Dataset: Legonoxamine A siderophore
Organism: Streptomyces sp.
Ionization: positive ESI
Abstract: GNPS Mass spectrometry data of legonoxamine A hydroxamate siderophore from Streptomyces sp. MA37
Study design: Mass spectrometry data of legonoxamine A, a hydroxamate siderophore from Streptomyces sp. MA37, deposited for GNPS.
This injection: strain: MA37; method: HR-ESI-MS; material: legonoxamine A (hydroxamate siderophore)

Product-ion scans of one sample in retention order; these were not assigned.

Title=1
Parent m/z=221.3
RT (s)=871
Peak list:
221.3/100
202.1/60
196.6/33
202.1/17
196.7/11
196.6/11
73.6/10
87.4/9
83.0/6
136.0/3
198.7/3
67.8/3
118.1/2
146.0/2
188.1/2
51.0/2
69.9/2

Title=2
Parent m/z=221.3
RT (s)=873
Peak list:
221.3/100
202.1/56
196.7/29
73.6/11
196.6/10
196.7/10
87.4/7
83.0/6
183.5/3
89.9/2
56.9/2

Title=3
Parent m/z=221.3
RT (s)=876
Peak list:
221.3/100
202.1/58
196.7/33
202.1/16
73.6/16
202.0/16
196.6/10
196.7/9
83.0/6
87.4/5
183.5/4
201.7/3
80.9/3
67.3/3
60.9/2
89.9/2

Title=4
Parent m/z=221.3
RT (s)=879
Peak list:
221.3/100
202.1/57
196.7/31
73.6/13
196.7/10
196.6/10
87.4/7
83.0/6
176.5/3
78.3/3
91.6/3

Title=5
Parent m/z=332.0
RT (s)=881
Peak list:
221.3/100
202.1/55
294.3/45
196.7/31
332.0/18
202.0/15
202.1/14
196.6/12
294.4/11
196.7/9
196.6/9
83.0/6
87.4/6
196.7/5
294.3/4
294.4/4
87.4/4
196.7/3
196.8/3
119.5/3
277.2/3
87.4/3

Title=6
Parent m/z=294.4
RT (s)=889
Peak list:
221.3/100
202.1/56
294.4/44
196.7/32
202.0/16
202.1/15
294.4/12
73.6/12
196.6/10
196.7/10
87.4/8
196.6/7
83.0/6
196.7/4
183.5/4
294.4/3
140.5/3
202.0/3
94.4/3
87.4/3
201.9/3
215.1/3

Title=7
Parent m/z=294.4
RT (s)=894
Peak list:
221.3/100
202.1/55
294.4/47
196.7/31
202.0/16
73.6/14
196.7/10
83.0/5
87.4/5
278.5/3
289.1/3
140.4/3
86.8/3
192.8/2

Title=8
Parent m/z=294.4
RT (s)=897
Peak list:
221.3/100
202.1/56
294.4/49
196.7/33
73.6/16
196.6/11
196.7/10
87.4/7
83.0/5
183.3/3
189.2/3
147.7/3
153.1/3
162.9/3
249.9/2

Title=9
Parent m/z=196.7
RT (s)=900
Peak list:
196.7/100
55.3/48
73.6/37
73.6/30
196.7/29
196.6/26
87.4/22
196.6/21
83.0/17
183.5/14
196.7/13
87.4/10
180.1/10
102.4/8
99.6/8
76.7/8
67.5/8
156.4/8
100.0/7
109.1/7
96.9/7
120.9/7

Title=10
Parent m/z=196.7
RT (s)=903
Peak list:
196.7/100
55.3/56
196.7/33
196.6/30
196.6/30
73.6/28
73.6/25
196.7/25
73.6/21
87.4/20
83.0/16
87.4/11
196.7/10
87.4/9
196.6/9
183.5/9
84.2/9
156.9/9
193.1/8
89.9/8
178.8/8
60.0/7

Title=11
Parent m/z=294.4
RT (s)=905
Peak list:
221.3/100
202.1/58
294.4/49
196.7/33
202.1/17
202.0/16
73.6/15
196.7/12
196.6/10
196.6/7
73.6/6
87.4/6
83.0/5
196.7/4
87.4/4
87.4/4
183.5/4
182.9/3
123.4/3
258.6/3
294.4/3
77.9/3

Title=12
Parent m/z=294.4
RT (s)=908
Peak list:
221.3/100
202.1/56
294.4/48
196.7/32
73.6/16
196.6/10
196.7/10
87.4/7
83.0/5
93.2/3
175.6/3
192.6/3
241.0/3
131.5/3
195.8/3
111.0/2
89.9/2

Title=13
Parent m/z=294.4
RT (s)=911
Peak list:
221.3/100
202.1/56
294.4/49
196.7/34
73.6/17
202.1/15
196.6/10
196.7/8
87.4/7
83.0/6
183.3/3
119.4/3

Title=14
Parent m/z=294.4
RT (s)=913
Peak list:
221.3/100
202.1/56
294.4/46
196.7/33
202.0/16
202.1/15
73.6/14
196.6/11
294.4/9
196.7/9
196.6/8
196.7/6
87.4/6
83.0/5
196.6/5
294.3/4
87.4/4
221.4/3
88.2/3
177.7/3
284.9/3
111.7/3

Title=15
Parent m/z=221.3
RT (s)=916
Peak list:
221.3/100
202.1/56
196.7/33
73.6/16
202.1/15
202.0/13
196.6/11
196.7/10
87.4/9
196.6/7
196.7/7
83.0/6
73.6/6
196.5/3
182.8/3
89.8/3
95.9/3
87.4/3
117.0/3
69.6/3
202.2/3
89.9/3

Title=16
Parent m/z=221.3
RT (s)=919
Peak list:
221.3/100
202.1/56
196.7/34
202.0/17
202.1/16
73.6/14
196.7/9
87.4/7
83.0/6
63.1/3
127.6/3
70.4/2
128.5/2
73.9/2

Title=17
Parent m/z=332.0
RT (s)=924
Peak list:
221.3/100
202.1/57
294.4/46
196.7/34
332.0/18
196.6/11
196.7/9
87.4/7
83.0/7
312.2/4
108.8/3
288.2/3
121.3/3
231.2/3
170.4/2
264.0/2
130.1/2

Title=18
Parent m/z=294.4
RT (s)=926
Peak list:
221.3/100
202.1/56
294.4/47
196.7/34
202.1/16
202.0/15
73.6/14
196.7/10
294.4/10
196.6/10
196.6/9
83.0/8
87.4/7
87.4/5
221.3/4
196.7/4
196.5/4
183.4/3
172.6/3
212.2/3
213.0/3
202.1/3

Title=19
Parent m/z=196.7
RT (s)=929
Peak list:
196.7/100
55.3/54
73.6/53
196.7/32
196.6/30
196.7/23
196.6/22
87.4/22
83.0/20
196.7/12
87.4/11
87.4/11
169.2/9
81.4/9
56.9/8
84.7/8
87.4/8
140.5/8
66.9/7
163.1/7
62.0/7

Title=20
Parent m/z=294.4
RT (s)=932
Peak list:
221.3/100
202.1/58
294.4/48
196.7/34
202.0/16
202.1/15
73.6/14
196.6/11
196.7/8
87.4/7
83.0/5
73.2/3
202.4/3
95.9/3
206.8/3
241.0/3
72.0/2
264.3/2
73.9/2
193.0/2

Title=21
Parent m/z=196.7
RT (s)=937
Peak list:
196.7/100
55.3/53
73.6/42
196.6/35
196.7/29
83.0/24
87.4/21
183.5/13
172.1/9
177.8/7
134.0/6

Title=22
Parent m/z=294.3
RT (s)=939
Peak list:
221.3/100
202.1/57
294.3/42
196.7/31
202.1/15
202.0/14
196.6/10
196.7/10
87.4/7
196.7/6
196.6/6
83.0/6
221.4/5
221.3/4
87.4/4
183.5/4
87.4/3
176.6/3
73.6/3
138.9/3
146.5/2
245.4/2

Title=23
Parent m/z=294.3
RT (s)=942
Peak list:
221.3/100
202.1/57
294.3/36
196.7/32
73.6/15
196.7/10
87.4/6
83.0/5
183.5/3
229.8/3
140.5/3
130.9/3
73.0/3
92.9/2
210.1/2
140.1/2

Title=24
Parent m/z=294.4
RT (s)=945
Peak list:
221.3/100
202.1/58
294.4/46
196.7/34
73.6/15
196.6/10
196.7/9
87.4/7
83.0/6
183.5/4
87.4/3
173.3/3
140.3/3
149.0/3
230.9/2
80.0/2
71.1/2

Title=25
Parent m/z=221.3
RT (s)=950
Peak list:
221.3/100
202.1/57
196.7/32
73.6/18
202.0/17
202.1/16
196.7/12
196.6/10
196.7/8
196.6/7
87.4/6
83.0/5
87.4/5
202.4/3
76.1/3
73.5/3
78.4/3
202.0/3
196.6/3
163.5/2
202.2/2
133.7/2

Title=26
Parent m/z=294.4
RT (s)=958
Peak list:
221.3/100
202.1/55
294.4/47
196.7/32
202.0/17
202.1/17
73.6/15
196.7/11
196.6/11
87.4/6
83.0/6
196.8/4
137.1/3
183.5/3
134.2/3
245.9/2
146.0/2
264.8/2
74.9/2

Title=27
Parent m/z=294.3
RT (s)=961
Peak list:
221.3/100
202.1/57
294.3/45
196.7/32
196.6/11
196.7/10
87.4/7
83.0/5
201.7/3
106.4/3
89.9/3
118.7/3
182.5/3
126.8/3
80.9/2

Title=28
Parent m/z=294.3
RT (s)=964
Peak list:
221.3/100
202.1/58
294.3/49
196.7/32
73.6/18
202.0/16
202.1/14
196.6/10
196.7/8
196.6/8
87.4/7
196.7/6
83.0/5
294.3/4
294.4/3
196.8/3
117.4/3
140.5/3
84.5/3
87.4/3
87.4/3
101.9/3

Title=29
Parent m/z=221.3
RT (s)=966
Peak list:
221.3/100
202.1/57
196.7/34
73.6/16
202.0/14
202.1/14
196.7/11
196.6/11
87.4/8
196.6/7
196.7/7
83.0/6
73.6/5
196.5/4
87.4/4
87.4/3
57.6/3
66.2/3
119.6/2
182.1/2
67.7/2
87.1/2

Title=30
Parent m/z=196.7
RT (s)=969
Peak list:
196.7/100
55.3/49
73.6/38
196.6/31
196.7/25
87.4/19
83.0/17
183.5/13
59.7/10
92.0/8
156.0/8
58.0/7
103.1/6

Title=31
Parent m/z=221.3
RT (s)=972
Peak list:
221.3/100
202.1/56
196.7/32
202.0/15
73.6/14
196.7/11
196.6/9
87.4/6
83.0/5
196.5/5
182.8/3
89.3/3
156.4/3
178.1/3
94.1/2
168.9/2
74.0/2
73.0/2

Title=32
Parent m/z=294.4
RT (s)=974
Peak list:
221.3/100
202.1/56
294.4/49
196.7/31
73.6/16
196.6/10
196.7/9
87.4/6
83.0/5
183.5/3
182.9/3
196.5/3
160.0/2

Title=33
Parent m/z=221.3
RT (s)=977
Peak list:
221.3/100
202.1/57
196.7/31
202.1/16
73.6/15
202.0/14
196.6/10
196.7/9
196.7/9
196.6/9
87.4/7
83.0/5
196.8/5
87.4/5
183.5/5
196.5/4
202.0/3
183.6/3
103.5/3
196.7/3
68.0/3
142.5/3

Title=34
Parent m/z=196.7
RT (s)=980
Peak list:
196.7/100
55.3/55
73.6/41
196.6/34
196.7/32
196.6/27
196.7/25
83.0/23
87.4/19
87.4/14
196.7/12
196.5/12
89.9/10
196.6/10
170.4/9
53.9/9
84.3/9
97.2/8
128.8/8
68.1/8
138.2/8
81.0/7

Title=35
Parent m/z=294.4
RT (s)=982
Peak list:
221.3/100
202.1/55
294.4/41
196.7/33
202.0/14
196.7/11
196.6/10
87.4/6
83.0/5
87.4/3
89.8/3
101.2/3
136.1/3
80.4/2
86.7/2
100.3/2
87.0/2
123.1/2

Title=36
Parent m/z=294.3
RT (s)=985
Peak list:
221.3/100
202.1/58
294.3/46
196.7/33
202.1/16
73.6/15
202.0/15
196.7/9
196.6/9
196.6/9
87.4/7
83.0/6
73.6/6
196.7/5
221.3/5
87.4/4
294.3/4
87.4/4
202.1/3
183.6/3
160.1/3
196.8/3

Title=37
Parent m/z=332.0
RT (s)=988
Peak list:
221.3/100
202.1/59
294.4/41
196.7/33
332.0/18
196.7/11
196.6/10
87.4/8
183.6/3
240.0/3
108.8/2
133.9/2
154.6/2

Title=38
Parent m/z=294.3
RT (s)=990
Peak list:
221.3/100
202.1/56
294.4/47
196.7/34
73.6/16
202.0/15
202.1/15
196.7/10
196.6/9
196.6/9
87.4/6
83.0/5
196.7/5
202.0/5
202.0/4
87.4/4
196.7/4
196.8/3
272.4/3
201.7/3
221.4/3
161.1/3

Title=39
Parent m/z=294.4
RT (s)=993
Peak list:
221.3/100
202.1/55
294.3/46
196.7/31
202.0/17
202.1/14
73.6/13
196.6/11
196.7/11
87.4/7
83.0/5
87.4/4
118.8/3
183.6/3
209.2/2
124.1/2

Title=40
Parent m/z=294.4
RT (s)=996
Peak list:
221.3/100
202.1/56
294.4/41
196.7/32
73.6/12
196.6/11
196.7/9
87.4/6
83.0/5
147.7/3
250.0/3
166.7/3
203.5/3
194.9/2
94.0/2
91.9/2

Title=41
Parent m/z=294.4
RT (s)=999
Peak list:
221.3/100
202.1/55
294.3/46
196.7/33
202.1/16
202.0/14
294.4/12
196.7/11
294.3/10
196.6/9
196.6/9
87.4/7
83.0/6
196.6/5
196.7/4
73.6/4
183.5/4
183.6/3
196.6/3
202.1/3
119.7/3
87.4/3

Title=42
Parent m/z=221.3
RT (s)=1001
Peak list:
221.3/100
202.1/58
196.7/33
202.0/15
202.1/14
73.6/14
196.6/10
196.7/10
87.4/8
196.6/8
83.0/6
196.7/6
73.6/6
196.6/5
182.9/3
87.4/3
196.8/3
157.6/3
78.5/3
123.8/3
183.6/3
183.5/3

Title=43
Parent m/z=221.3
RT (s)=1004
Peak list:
221.3/100
202.1/56
196.7/33
73.6/17
202.1/16
202.0/16
196.7/9
196.6/9
196.6/8
83.0/7
87.4/6
196.7/6
87.4/4
80.4/3
196.6/3
107.5/3
160.0/3
72.2/3
136.9/3
154.8/3
70.0/3
183.0/3

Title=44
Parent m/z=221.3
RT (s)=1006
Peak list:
221.3/100
202.1/58
196.7/32
73.6/17
202.1/16
202.0/14
196.7/12
196.6/11
196.6/9
87.4/7
196.7/6
83.0/5
87.4/5
196.5/3
183.1/3
84.4/3
83.1/3
170.4/3
54.0/3
196.8/3
59.0/3
89.8/3

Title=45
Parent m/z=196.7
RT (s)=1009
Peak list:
196.7/100
55.3/58
73.6/49
196.7/29
196.6/29
87.4/27
196.6/26
196.7/22
83.0/20
73.6/18
196.6/15
196.7/15
196.6/13
87.4/11
183.3/10
196.5/10
78.7/9
120.0/8
87.1/7
54.0/7
70.0/7
94.0/7

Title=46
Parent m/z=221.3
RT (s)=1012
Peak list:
221.3/100
202.1/56
196.7/32
202.0/17
202.1/16
73.6/11
196.6/10
196.7/9
196.6/9
87.4/8
73.6/7
83.0/6
73.6/6
196.7/5
87.4/3
90.0/3
73.6/3
119.1/3
70.8/3
183.3/3
159.9/2
164.4/2

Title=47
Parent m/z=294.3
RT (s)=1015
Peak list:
221.3/100
202.1/57
294.3/37
196.7/32
202.1/15
202.0/13
73.6/12
196.7/10
196.6/9
196.6/9
83.0/7
87.4/7
196.7/5
87.4/4
196.6/4
87.4/4
196.7/4
87.4/3
140.5/3
115.8/3
91.0/3
234.8/3

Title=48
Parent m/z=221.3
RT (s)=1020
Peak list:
221.3/100
202.1/56
196.7/34
202.0/14
73.6/13
196.7/10
196.6/10
87.4/7
83.0/6
183.5/3
72.3/3
91.0/2
76.1/2
100.9/2
139.1/2

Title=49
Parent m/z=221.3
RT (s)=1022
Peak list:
221.3/100
202.1/58
196.7/34
73.6/17
202.0/16
196.6/10
196.7/10
87.4/6
83.0/6
183.5/3
89.9/3
72.6/3
150.5/3
68.2/3

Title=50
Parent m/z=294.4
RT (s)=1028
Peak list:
221.3/100
202.1/58
294.4/43
196.7/33
196.6/10
196.7/9
83.0/8
87.4/7
183.1/3
108.2/3
265.6/3
147.8/3
142.0/2
253.8/2

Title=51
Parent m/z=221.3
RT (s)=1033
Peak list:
221.3/100
202.1/58
196.7/33
73.6/16
196.6/10
196.7/8
87.4/8
83.0/5
66.6/3
164.6/3
73.6/3
182.6/3
176.5/3
104.9/2

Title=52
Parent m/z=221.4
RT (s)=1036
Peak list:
221.3/100
202.1/55
196.7/32
73.6/15
196.6/10
196.7/10
83.0/7
87.4/5
196.8/3
183.5/3
83.3/3
81.0/2
70.0/2
85.1/2
95.1/2

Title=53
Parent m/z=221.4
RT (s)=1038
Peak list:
221.4/100
202.1/57
196.7/33
202.0/13
196.7/11
73.6/11
87.4/7
83.0/6
87.4/4
142.1/3
140.2/3
116.6/3
80.1/3
209.8/2
189.2/2
104.9/2

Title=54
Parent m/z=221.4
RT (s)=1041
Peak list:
221.4/100
202.1/57
196.7/34
202.0/16
202.1/15
73.6/14
196.6/9
196.6/9
196.7/8
87.4/6
83.0/5
196.7/4
196.5/4
73.6/4
196.6/3
221.3/3
183.5/3
87.4/3
221.3/3
63.6/3
161.1/3
214.0/3

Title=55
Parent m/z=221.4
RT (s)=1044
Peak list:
221.4/100
202.0/57
196.7/31
73.6/13
196.6/9
196.7/9
87.4/7
83.0/7
147.7/3
89.9/3
213.6/3
88.0/2
138.0/2
154.1/2

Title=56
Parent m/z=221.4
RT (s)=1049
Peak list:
221.4/100
202.1/55
196.7/32
202.0/14
202.1/12
73.6/11
196.6/10
196.6/10
196.7/9
73.6/7
196.7/6
87.4/6
83.0/6
73.6/5
196.6/4
87.4/3
62.0/3
165.0/3
59.7/3
140.2/3
60.5/3
58.8/3

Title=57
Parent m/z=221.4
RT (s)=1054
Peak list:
221.4/100
202.1/55
196.7/34
202.1/16
202.0/15
73.6/13
196.7/11
196.6/11
196.6/8
87.4/8
73.6/6
196.7/5
83.0/5
73.6/5
87.4/4
202.2/4
196.5/4
99.8/3
70.9/3
106.9/3
61.6/3
158.0/3

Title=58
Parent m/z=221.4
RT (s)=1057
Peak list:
221.4/100
202.1/58
196.7/34
202.0/17
202.1/16
73.6/15
196.7/10
196.6/10
196.6/9
73.6/8
73.6/8
87.4/8
83.0/6
196.7/5
87.4/4
73.6/3
130.7/3
87.2/3
140.4/3
125.2/3
196.6/3
117.1/2

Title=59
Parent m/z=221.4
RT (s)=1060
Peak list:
221.4/100
202.1/58
196.7/33
73.6/13
196.7/11
196.6/9
87.4/7
83.0/5
209.4/3
73.6/3
115.7/3
111.0/3
86.9/2
138.0/2
88.0/2
209.0/2
67.0/2

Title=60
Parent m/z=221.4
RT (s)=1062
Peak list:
221.4/100
202.1/55
196.7/33
202.1/15
73.6/15
202.0/14
196.6/12
196.7/10
196.6/8
87.4/7
196.7/6
202.0/6
83.0/5
73.6/5
87.4/4
68.6/3
196.6/3
73.6/3
202.2/3
183.4/3
69.9/3
91.9/3
